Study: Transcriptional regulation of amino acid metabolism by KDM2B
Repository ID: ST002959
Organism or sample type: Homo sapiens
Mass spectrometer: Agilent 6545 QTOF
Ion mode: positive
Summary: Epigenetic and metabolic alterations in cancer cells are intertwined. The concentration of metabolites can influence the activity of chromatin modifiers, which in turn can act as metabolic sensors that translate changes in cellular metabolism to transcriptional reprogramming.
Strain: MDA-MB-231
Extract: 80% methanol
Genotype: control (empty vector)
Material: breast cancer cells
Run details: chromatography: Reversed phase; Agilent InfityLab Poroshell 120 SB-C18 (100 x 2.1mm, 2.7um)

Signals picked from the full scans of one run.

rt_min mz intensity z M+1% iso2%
9.49 169.1332 4.6e5 - - -
9.49 111.0805 1.9e5 - - -
9.49 1053.5427 1.6e5 2 106 -
9.49 213.1114 1.6e5 - - -
9.50 280.1746 5.0e5 - - -
9.50 245.1374 4.3e5 - - -
9.50 227.1270 2.4e5 - - -
9.50 139.1114 1.7e5 - - -
9.51 316.2109 2.0e5 - - -
9.52 135.0800 7.7e5 - - -
9.52 408.2117 2.2e5 - - -
9.52 251.1846 2.1e5 - - -
9.53 218.2108 1.3e6 1 13 -
9.53 262.2003 2.4e5 - - -
9.53 292.1749 1.7e5 - - -
9.54 335.2223 1.6e6 2 34 -
9.54 652.4109 5.2e5 1 30 9
9.54 326.7085 2.2e5 2 36 -
9.56 295.9412 9.8e5 3 55 -
9.56 101.0964 4.3e5 - - -
9.56 285.2658 3.6e5 3 60 -
9.56 465.3765 1.8e5 - - -
9.57 180.1591 1.5e6 - - -
9.57 107.0704 5.1e5 - - -
9.57 252.1973 4.9e5 - - -
9.57 443.4074 2.8e5 2 68 -
9.57 515.1681 2.7e5 - - -
9.57 883.4821 2.6e5 - - -
9.57 883.2812 2.4e5 - - -
9.57 883.0828 2.1e5 - - -
9.58 381.1104 5.3e5 1 19 -
9.58 375.0979 3.8e5 - - -
9.58 1103.8487 2.9e5 - - -
9.58 320.2061 2.2e5 1 18 -
9.58 398.1732 2.1e5 1 20 -
9.58 711.3889 1.7e5 3 120 -
9.58 1103.5960 1.7e5 2 121 -
9.60 775.4141 5.6e5 3 116 -
9.60 582.0649 5.5e5 - - -
9.60 581.8140 3.7e5 2 93 -
9.60 582.5646 1.9e5 - - -
9.60 358.2211 1.7e5 - - -
9.62 335.1047 2.4e5 - - -
9.62 352.1313 1.6e5 - - -
9.63 205.0029 4.9e5 - - -
9.63 161.0959 2.7e5 - - -
9.64 346.2218 4.6e5 1 18 -
9.66 183.0777 1.6e6 1 10 -
9.66 282.1331 9.6e5 1 13 -
9.66 663.1307 3.7e5 2 42 -
9.66 290.1955 3.4e5 - - -
9.66 662.8800 2.6e5 2 120 -
9.67 213.1116 2.8e5 - - -
9.67 290.5968 2.8e5 3 63 -
9.67 237.0748 2.6e5 - - -
9.67 228.1352 1.9e5 - - -
9.69 262.1641 3.8e5 1 13 -
9.71 195.0863 2.6e5 - - -
9.71 218.1381 2.3e5 - - -
9.72 134.9963 4.4e5 - - -
9.75 644.8276 2.6e5 2 70 -
9.76 643.3433 5.3e5 2 72 -
9.76 550.3237 3.3e5 1 30 -
9.76 360.2375 3.0e5 - - -
9.77 169.0857 7.9e5 - - -
9.77 141.0907 4.3e5 - - -
9.77 113.0599 3.9e5 - - -
9.77 204.1225 2.6e5 1 19 -
9.78 893.4785 1.4e6 2 93 -
9.78 232.1541 7.0e5 1 12 -
9.78 595.9882 1.6e5 3 70 -
9.78 585.3321 1.6e5 3 98 -
9.79 101.0600 1.5e6 - - -
9.79 236.1849 1.5e6 1 12 -
9.79 357.2344 1.0e6 2 33 -
9.79 208.1539 9.3e5 - - -
9.79 125.0960 6.2e5 - - -
9.79 151.1116 5.1e5 - - -
9.79 258.1692 4.3e5 1 15 -
9.79 131.1066 4.2e5 - - -
9.79 246.2055 2.1e5 - - -
9.79 303.2274 2.0e5 - - -
9.79 696.4356 1.8e5 1 31 -
9.79 957.9984 1.6e5 2 84 -
9.81 93.0702 2.0e5 - - -
9.82 485.3072 1.6e5 3 81 -
9.83 404.2632 2.6e5 - - -
9.84 211.0959 2.5e5 - - -
9.84 256.1538 1.9e5 - - -
9.86 376.2322 5.1e5 1 18 -
9.86 197.1167 1.6e5 - - -
9.88 304.1752 1.9e5 - - -
9.89 309.2275 7.0e5 1 17 -
9.89 229.1427 2.1e5 - - -
9.90 868.1366 6.8e5 3 128 -
9.90 260.1855 6.3e5 1 13 -
9.90 215.1276 5.4e5 - - -
9.90 555.2855 5.2e5 1 22 -
9.90 533.2349 1.9e5 2 51 -
9.91 248.1489 4.0e5 - - -
9.91 348.2007 2.5e5 - - -
9.92 518.2612 8.9e5 2 63 -
9.92 172.1521 8.6e5 - - -
9.92 276.1803 5.1e5 - - -
9.92 385.1753 1.6e5 - - -
9.95 217.1432 1.1e6 1 12 -
9.95 189.1118 6.7e5 - - -
9.95 203.1276 5.3e5 - - -
9.95 153.0907 1.8e5 - - -
9.96 296.0837 4.9e5 - - -
9.97 243.0872 6.0e5 - - -
9.98 290.1593 3.1e5 1 16 -
9.98 183.1012 1.7e5 - - -
9.99 185.1646 2.0e5 - - -
9.99 657.3822 1.9e5 2 70 -
9.99 495.2794 1.8e5 3 85 -
10.01 858.1023 3.0e5 3 146 -
10.01 486.0054 1.6e5 - - -
10.02 400.1209 8.4e5 1 20 -
10.02 377.0451 6.7e5 1 20 -
10.02 379.2485 6.5e5 2 32 -
10.03 552.2913 1.4e6 3 82 -
10.03 827.9339 2.8e5 2 82 -
10.08 234.2058 2.6e5 - - -
10.09 230.1745 2.5e5 - - -
10.09 195.1374 2.3e5 1 12 -
10.09 213.1482 2.0e5 - - -
10.10 258.2057 1.9e5 - - -
10.11 607.3437 1.9e5 1 34 -
10.12 190.1433 3.6e5 - - -
10.14 83.0860 4.4e5 - - -
10.14 169.0857 3.3e5 - - -
10.14 173.1170 2.5e5 - - -
10.15 755.4070 3.1e5 3 114 -
10.16 478.1078 5.2e5 1 20 9
10.16 425.7854 4.4e5 2 52 -
10.16 297.0900 1.6e5 - - -
10.17 101.0964 4.7e5 - - -
10.17 111.0441 2.8e5 - - -
10.18 652.5846 4.3e5 - - -
10.18 858.1015 1.8e5 3 122 -
10.18 207.1585 1.6e5 - - -
10.18 653.0849 1.6e5 - - -
10.18 512.8107 1.6e5 2 57 -
10.20 652.3317 3.1e5 2 110 -
10.20 869.4418 2.5e5 3 100 -
10.20 903.4485 2.4e5 2 103 -
10.20 781.7488 2.1e5 3 113 -
10.20 452.2013 2.0e5 1 25 -
10.20 257.1375 1.6e5 - - -
10.21 392.2527 3.0e5 1 26 -
10.21 450.1693 2.7e5 - - -
10.21 300.1799 1.9e5 - - -
10.21 314.1278 1.6e5 - - -
10.22 334.2219 4.7e5 1 19 -
10.22 306.1903 3.3e5 1 15 -
10.23 163.0750 1.1e6 - - -
10.23 401.2619 3.9e5 2 40 -
10.23 200.1641 2.6e5 - - -
10.24 290.1955 2.2e5 1 20 -
10.25 304.2107 3.7e5 1 18 -
10.25 111.0804 1.8e5 - - -
10.27 632.1057 2.5e5 2 101 -
10.27 374.2164 2.3e5 1 20 -
10.27 465.2221 2.2e5 2 67 -
10.27 402.2473 1.9e5 1 28 -
10.28 632.3584 2.9e5 2 42 -
10.28 229.1904 2.1e5 - - -
10.30 241.2028 4.1e5 2 34 -
10.30 940.4355 1.6e5 3 172 -
10.31 111.1169 1.5e6 1 9 -
10.31 129.1272 2.2e5 - - -
10.31 161.1531 1.6e5 - - -
10.31 214.1911 1.6e5 - - -
10.33 143.1427 3.8e5 - - -
10.33 126.1276 2.2e5 - - -
10.34 334.1857 4.2e5 1 17 -
10.35 362.2169 4.4e5 1 22 -
10.36 213.1955 2.4e5 - - -
10.39 209.1166 6.9e5 1 13 -
10.39 239.0807 2.6e5 - - -
10.39 284.1382 2.0e5 - - -
10.42 783.4048 1.3e6 3 129 -
10.42 423.2737 2.7e5 2 39 -
10.42 203.1274 2.1e5 - - -
10.42 271.2370 2.0e5 - - -
10.42 185.1169 1.7e5 - - -
10.43 456.1255 1.2e6 1 19 8
10.43 392.2271 3.6e5 1 23 -
10.43 189.1118 2.0e5 - - -
10.44 177.1482 4.0e5 - - -
10.44 420.2587 3.2e5 1 23 -
10.44 222.2057 1.8e5 - - -
10.46 264.1439 3.4e5 - - -
10.46 335.0099 2.8e5 - - -
10.48 712.0642 3.2e5 3 115 -
10.48 534.5491 2.2e5 - - -
10.48 534.2996 1.9e5 2 76 -
10.50 735.3638 6.5e5 3 111 -
10.52 663.3653 3.0e5 3 110 -
